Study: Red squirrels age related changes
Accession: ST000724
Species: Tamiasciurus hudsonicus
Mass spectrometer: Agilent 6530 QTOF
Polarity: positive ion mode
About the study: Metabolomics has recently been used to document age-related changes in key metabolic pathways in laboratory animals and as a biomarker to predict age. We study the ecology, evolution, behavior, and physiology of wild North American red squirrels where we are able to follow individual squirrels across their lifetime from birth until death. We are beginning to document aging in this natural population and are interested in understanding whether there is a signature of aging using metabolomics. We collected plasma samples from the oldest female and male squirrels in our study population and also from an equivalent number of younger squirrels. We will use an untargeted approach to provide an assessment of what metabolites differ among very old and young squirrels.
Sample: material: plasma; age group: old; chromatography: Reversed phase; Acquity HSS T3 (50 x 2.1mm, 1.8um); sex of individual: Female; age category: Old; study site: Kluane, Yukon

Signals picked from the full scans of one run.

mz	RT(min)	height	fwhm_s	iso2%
110.009	0.51	1.4e5	3	-
151.035	0.51	6.4e4	3	15
147.113	0.52	6.0e4	2	-
146.165	0.52	4.2e4	4	-
226.952	0.56	4.2e5	3	1
90.977	0.56	1.7e5	3	-
158.964	0.56	1.2e5	3	1
430.915	0.56	1.0e5	3	-
362.927	0.56	8.2e4	3	-
242.926	0.56	6.5e4	3	-
498.902	0.56	6.2e4	3	4
702.864	0.56	6.0e4	2	4
566.889	0.56	5.7e4	3	-
838.839	0.56	5.3e4	2	-
770.852	0.56	5.3e4	2	-
634.876	0.56	4.5e4	3	-
906.826	0.56	3.3e4	2	-
216.924	0.57	1.1e5	3	-
218.921	0.57	3.7e4	3	-
118.067	0.64	5.0e5	2	-
151.123	0.64	2.9e5	2	-
76.058	0.64	7.8e4	2	-
61.024	0.65	3.2e5	2	-
193.133	0.65	2.5e5	2	-
257.126	0.65	1.8e5	2	-
121.051	0.65	3.2e4	3	-
136.027	0.65	3.2e4	2	-
154.038	0.66	6.0e4	2	-
249.134	0.66	4.1e4	2	-
162.112	0.74	3.2e4	8	-
215.017	0.76	2.9e4	4	-
118.089	0.89	7.7e5	5	1
72.083	0.89	5.7e5	5	-
130.052	0.90	2.9e5	5	-
84.047	0.90	2.9e4	5	-
152.039	0.91	9.3e4	3	-
204.126	0.92	2.0e5	4	2
139.053	0.94	1.4e5	5	-
130.089	0.95	2.1e5	3	-
182.086	0.98	5.0e5	19	1
165.059	0.98	7.4e4	19	-
136.080	0.98	3.4e4	19	-
150.062	0.99	6.0e5	5	5
159.029	0.99	9.6e4	16	-
133.035	0.99	9.5e4	5	-
104.056	0.99	5.4e4	5	6
160.100	0.99	3.1e4	5	-
291.231	1.03	8.0e4	6	2
146.120	1.04	1.2e6	7	1
318.123	1.09	3.3e4	13	-
137.050	1.11	8.0e5	11	-
159.032	1.11	8.7e4	6	-
123.059	1.11	4.8e4	7	-
295.072	1.12	4.5e4	7	-
121.051	1.18	3.7e4	10	-
139.057	1.19	9.8e4	8	-
152.039	1.22	3.7e4	5	-
130.057	1.22	1.8e5	5	-
153.042	1.29	1.1e5	5	2
160.098	1.29	2.8e4	5	-
182.081	1.34	1.3e6	6	1
165.055	1.34	2.2e5	6	-
136.076	1.34	9.5e4	6	-
276.101	1.42	7.6e4	11	5
298.083	1.42	2.7e4	10	-
132.102	1.53	3.6e6	14	1
86.097	1.53	1.6e6	15	-
154.083	1.53	3.0e4	15	3
291.070	1.54	5.3e4	21	-
231.084	1.58	7.6e4	13	-
340.197	1.59	2.9e4	5	-
559.152	1.62	5.6e4	29	-
218.139	1.65	1.1e5	7	2
131.075	1.72	1.3e5	6	-
231.084	1.81	2.6e4	7	-
153.065	1.83	6.9e4	13	-
293.244	1.83	3.4e4	10	4
284.100	1.87	4.5e4	5	2
137.046	1.88	6.6e5	6	-
269.089	1.88	2.6e5	6	2
537.170	1.88	9.9e4	4	6
162.058	1.92	5.7e5	8	4
209.092	2.24	2.6e5	9	5
192.066	2.24	6.9e4	9	2
173.078	2.32	3.0e4	11	-
149.026	2.57	3.6e4	8	-
166.052	2.58	4.0e6	8	1
120.048	2.58	8.6e5	8	-
188.033	2.58	4.7e4	8	-
232.155	2.85	6.6e4	14	2
247.025	2.90	2.9e4	5	7
242.100	3.38	6.8e4	9	-
220.118	3.39	1.0e5	9	2
169.046	3.61	8.8e4	6	-
129.054	3.62	3.6e4	8	-
227.079	3.68	5.4e4	7	41
205.097	3.69	2.4e6	7	42
188.070	3.69	1.1e6	7	-
189.069	3.69	5.6e5	7	1
207.218	3.69	6.9e4	5	-
409.187	3.69	6.6e4	6	89
215.096	3.84	2.7e4	5	5
157.084	3.90	4.2e4	5	2
220.120	3.96	2.6e5	4	1
309.079	4.11	4.7e4	5	-
247.144	4.21	8.9e4	6	-
147.057	4.49	3.1e4	5	2
416.256	4.50	2.1e5	5	4
246.170	4.55	5.0e4	6	-
114.092	4.59	2.7e5	5	1
136.073	4.59	1.8e5	5	1
227.175	4.59	5.6e4	4	-
249.158	4.59	3.9e4	4	-
532.266	4.68	2.8e4	4	7
202.048	4.94	1.9e5	7	1
180.066	4.94	1.8e5	6	2
105.034	4.94	5.4e4	6	2
130.159	4.97	6.9e4	5	1
138.055	5.01	2.6e4	5	2
295.129	5.18	4.9e4	7	3
125.986	5.33	2.9e4	100	-
263.119	5.36	5.3e4	4	18
261.125	5.36	3.7e4	4	-
121.051	5.47	1.3e6	6	-
139.061	5.47	1.2e6	6	-
216.066	5.77	1.3e5	6	1
194.084	5.78	1.7e5	6	-
76.042	5.78	4.5e4	6	-
183.064	5.88	3.6e4	5	3
398.245	6.10	3.0e4	4	5
233.093	6.45	2.9e4	5	3
160.134	6.50	2.9e4	5	-
516.272	6.59	1.0e5	4	6
251.104	6.61	5.5e4	5	-
202.144	6.66	3.6e4	5	-
274.177	6.74	5.0e4	5	3
197.116	6.79	9.3e4	4	-
273.182	6.93	7.5e4	5	-
400.261	7.18	1.3e5	4	4
196.095	7.34	7.8e4	5	1
174.113	7.35	7.1e4	5	2
216.160	7.35	3.7e4	5	2
128.107	7.35	2.9e4	5	-
242.176	7.46	2.3e5	5	2
208.097	7.89	2.9e4	5	-
247.108	8.11	2.8e4	5	-
251.103	8.31	7.5e4	5	45
273.085	8.31	3.9e4	5	46
197.079	8.46	1.2e5	5	-
157.086	8.46	5.4e4	5	-
456.287	8.57	2.8e4	4	6
364.177	8.66	8.9e4	5	-
239.143	8.66	4.1e4	6	-
329.140	8.67	6.3e5	5	3
715.275	8.67	3.5e5	4	12
283.134	8.67	3.2e5	5	-
311.129	8.67	2.9e5	5	3
369.132	8.67	1.6e5	5	-
285.149	8.67	1.6e5	5	4
267.139	8.67	1.0e5	5	-
343.155	8.67	4.8e4	5	5
712.264	8.67	4.2e4	4	-
269.137	8.74	3.4e4	5	-
303.160	9.08	4.8e4	5	4
371.148	9.08	2.6e4	4	5
331.155	9.09	6.7e4	5	5
244.191	9.74	3.8e4	5	3
185.115	10.25	3.2e4	5	2
211.095	10.96	4.3e5	5	1
171.102	10.96	1.9e5	5	1
185.117	10.96	5.4e4	5	2
125.096	10.96	3.0e4	5	-
189.113	10.96	2.9e4	5	-
603.268	10.96	2.7e4	4	9
227.126	11.25	3.0e4	8	-
504.255	11.29	2.4e5	5	9
230.176	11.97	3.2e4	5	-
258.207	12.02	2.7e4	5	-
273.655	12.04	5.1e4	5	-
249.111	12.31	2.7e4	5	-
223.094	12.33	3.1e4	5	-
195.100	12.47	2.9e4	5	-
171.138	12.95	2.8e4	6	3
225.111	13.18	3.5e4	5	-
195.102	13.68	3.2e4	6	-
241.142	13.87	4.0e4	26	-
225.111	13.92	5.0e4	5	-
385.200	14.03	2.7e4	6	11
363.218	14.04	1.1e5	5	8
211.131	14.09	1.3e5	18	-
570.341	14.83	2.7e4	8	8
192.139	14.84	5.8e4	5	-
239.127	15.09	3.6e4	5	-
230.097	15.21	3.1e4	5	7
253.142	15.22	4.2e5	5	-
548.317	15.22	4.4e4	5	10
213.149	15.23	1.6e5	5	2
155.571	15.23	3.9e4	6	-
231.159	15.23	2.9e4	5	-
180.136	15.43	2.9e4	5	-
158.154	15.44	6.5e4	5	-
179.107	15.72	4.5e4	6	-
258.114	15.73	3.5e4	5	5
277.142	15.93	2.7e4	5	-
244.191	16.00	1.1e5	5	2
266.173	16.01	1.3e5	5	2
226.181	16.01	8.1e4	5	-
311.184	16.19	2.9e4	12	-
228.196	16.31	7.9e4	6	2
282.205	16.31	6.9e4	6	2
250.178	16.32	2.7e4	6	-
141.959	16.35	3.8e4	497	-
301.217	16.46	6.5e4	5	4
230.096	16.46	4.8e4	5	6
530.306	16.46	4.5e4	5	11
277.180	16.57	1.1e5	5	3
299.163	16.57	4.7e4	5	-
175.112	16.83	5.4e4	5	-
353.231	16.96	7.5e4	5	-
367.176	17.01	2.9e4	5	-
359.220	17.08	7.0e4	5	5
319.227	17.08	2.9e4	5	-
267.157	17.10	1.1e5	5	-
251.126	17.19	6.9e4	5	-
550.315	17.35	3.1e4	5	-
359.220	17.44	4.1e4	6	7
301.216	17.44	3.5e4	5	7
195.102	17.54	2.5e5	6	2
550.315	17.54	3.0e4	9	-
167.070	17.54	3.1e4	6	-
311.219	17.54	2.7e4	4	-
317.211	17.57	2.8e4	5	-
317.211	17.84	2.9e4	7	-
230.248	17.87	3.7e4	6	2
550.316	17.94	1.6e5	5	-
572.296	18.09	2.9e4	5	-
550.315	18.09	1.7e5	5	-
552.330	18.16	6.8e4	6	7
357.205	18.30	7.1e4	6	-
337.106	18.33	3.8e4	4	4
301.217	18.35	6.9e4	5	5
333.242	18.35	4.0e4	5	-
550.315	18.50	4.9e4	5	8
498.290	18.53	5.2e4	8	11
538.282	18.53	3.2e4	8	12
480.279	18.54	2.6e4	8	12
317.212	18.55	3.7e4	6	-
357.205	18.56	1.3e5	5	-
335.222	18.56	3.8e4	11	-
691.419	18.56	3.8e4	4	19
415.213	18.59	5.9e4	5	7
432.239	18.59	2.7e4	5	7
437.195	18.60	9.3e4	5	5
550.315	18.61	4.0e4	5	-
477.301	18.78	5.2e4	5	11
367.247	18.87	5.4e4	11	5
357.205	18.88	6.6e4	6	-
477.300	18.88	5.0e4	5	-
198.186	18.91	4.1e4	5	2
358.295	18.91	2.9e4	5	-
249.183	19.04	1.8e5	5	-
191.180	19.04	9.3e4	5	-
209.190	19.04	7.4e4	5	-
223.206	19.04	6.1e4	5	-
135.117	19.04	4.6e4	5	-
153.128	19.04	3.6e4	5	-
477.301	19.04	4.5e4	5	-
335.221	19.05	5.4e4	7	-
357.205	19.12	3.8e4	7	-
317.212	19.12	3.0e4	6	-
125.987	19.16	8.4e4	495	-
84.960	19.21	3.1e4	330	-
357.205	19.24	4.2e4	4	-
407.242	19.36	6.8e4	5	-
367.248	19.36	3.0e4	6	7
141.959	19.40	3.5e4	135	-
418.317	19.44	6.0e4	5	5
299.201	19.47	2.6e5	5	-
407.241	19.50	9.8e4	5	-
335.222	19.50	9.1e4	5	-
357.205	19.50	4.4e4	5	-
409.257	19.51	4.4e4	6	-
301.217	19.60	1.1e5	5	-
359.220	19.60	1.1e5	5	6
333.206	19.65	9.9e4	10	-
293.211	19.65	2.7e4	10	-
534.320	19.68	5.5e4	5	-
445.332	19.70	7.5e4	4	6
503.335	19.70	4.4e4	5	7
311.222	19.74	2.9e4	10	-
285.222	19.74	2.6e4	5	-
606.343	19.75	5.0e4	5	12
331.190	19.81	5.6e4	7	-
357.205	19.85	5.8e4	5	-
534.321	19.86	6.9e4	7	-
606.343	19.89	5.7e4	5	13
536.336	20.00	4.9e4	5	8
407.242	20.00	4.8e4	5	9
558.319	20.00	2.9e4	5	11
481.354	20.04	5.7e5	5	6
503.336	20.04	1.9e5	5	6
983.681	20.04	9.2e4	4	21
534.320	20.11	4.8e4	5	-
311.223	20.15	1.3e5	4	-
293.212	20.15	1.2e5	4	-
643.420	20.15	3.6e4	4	-
281.174	20.20	4.7e5	4	2
259.191	20.20	8.0e4	5	-
129.055	20.21	8.0e4	5	-
147.066	20.21	6.7e4	5	-
591.388	20.22	4.0e4	4	11
333.206	20.24	3.2e5	5	-
301.217	20.24	1.8e5	5	-
643.419	20.24	5.3e4	4	19
359.221	20.25	6.1e4	5	-
335.221	20.25	3.3e5	5	-
295.227	20.25	3.2e4	6	-
303.209	20.36	3.7e4	5	-
337.236	20.40	9.2e4	4	-
365.230	20.46	2.9e4	7	-
381.261	20.51	3.1e4	6	-
303.195	20.54	8.4e4	4	-
263.201	20.54	7.1e4	5	-
421.222	20.54	3.8e4	5	-
179.143	20.55	5.3e4	5	-
536.336	20.61	3.3e4	5	-
301.217	20.62	3.8e5	5	-
349.236	20.64	3.6e4	6	8
365.230	20.65	2.9e4	8	-
359.220	20.68	1.6e5	5	4
695.450	20.68	6.8e4	4	13
319.228	20.69	2.4e5	5	4
675.423	20.70	3.3e4	4	15
317.211	20.70	1.1e5	5	-
339.195	20.70	4.7e4	5	-
333.206	20.77	2.4e5	8	-
293.212	20.77	3.8e4	9	-
311.222	20.77	3.1e4	9	7
345.241	20.77	2.9e4	5	-
287.237	20.78	3.6e4	7	-
301.142	20.81	8.8e4	4	-
373.236	20.85	1.7e5	5	4
333.240	20.85	7.8e4	4	-
723.481	20.85	3.6e4	4	14
339.251	20.89	4.6e4	4	-
335.126	20.89	4.1e4	4	-
385.221	20.90	3.0e4	5	-
84.960	20.93	3.4e4	156	-
303.232	20.93	2.9e4	5	-
301.142	20.96	1.4e5	4	-
279.162	20.97	3.4e4	4	-
315.197	21.02	1.1e5	4	-
337.178	21.03	7.3e4	4	-
301.216	21.04	1.0e5	5	-
337.230	21.04	5.7e4	5	-
323.205	21.05	2.7e4	4	-
515.371	21.07	5.6e4	4	8
457.368	21.07	3.2e4	4	8
305.248	21.09	4.3e4	5	-
345.239	21.09	4.0e4	4	-
391.247	21.13	5.5e4	7	-
359.251	21.13	2.6e4	4	-
393.262	21.15	2.7e4	4	-
424.343	21.15	4.6e4	4	-
423.218	21.18	6.3e4	4	13
333.206	21.18	4.8e4	6	-
301.217	21.22	4.7e5	4	4
659.429	21.22	3.8e4	3	12
293.210	21.24	5.8e4	6	-
391.247	21.26	4.6e4	4	-
356.280	21.27	3.0e4	4	-
357.205	21.29	1.5e5	4	-
317.213	21.29	5.1e4	6	-
339.251	21.30	1.7e5	4	-
281.248	21.30	5.0e4	4	-
673.465	21.30	4.1e4	3	13
325.237	21.35	3.8e4	4	-
349.235	21.35	3.4e4	5	-
125.987	21.40	8.8e4	156	-
400.343	21.40	5.5e4	4	6
269.210	21.47	3.3e4	4	-
421.234	21.52	1.6e5	3	4
399.251	21.52	7.0e4	4	-
633.413	21.56	3.1e4	5	-
339.194	21.56	1.3e5	4	-
655.398	21.56	4.6e4	3	16
299.201	21.56	4.5e4	4	-
349.236	21.57	2.1e5	7	-
663.424	21.57	5.9e4	4	19
293.211	21.57	3.7e4	5	-
325.238	21.58	1.5e5	5	4
347.221	21.59	3.7e5	6	-
426.359	21.59	6.5e4	3	7
671.453	21.59	3.0e4	2	-
307.227	21.59	2.9e4	4	-
279.232	21.60	1.9e5	4	3
641.443	21.60	4.8e4	3	12
317.210	21.61	3.4e5	4	-
295.227	21.61	2.0e5	4	-
468.309	21.65	5.9e4	4	6
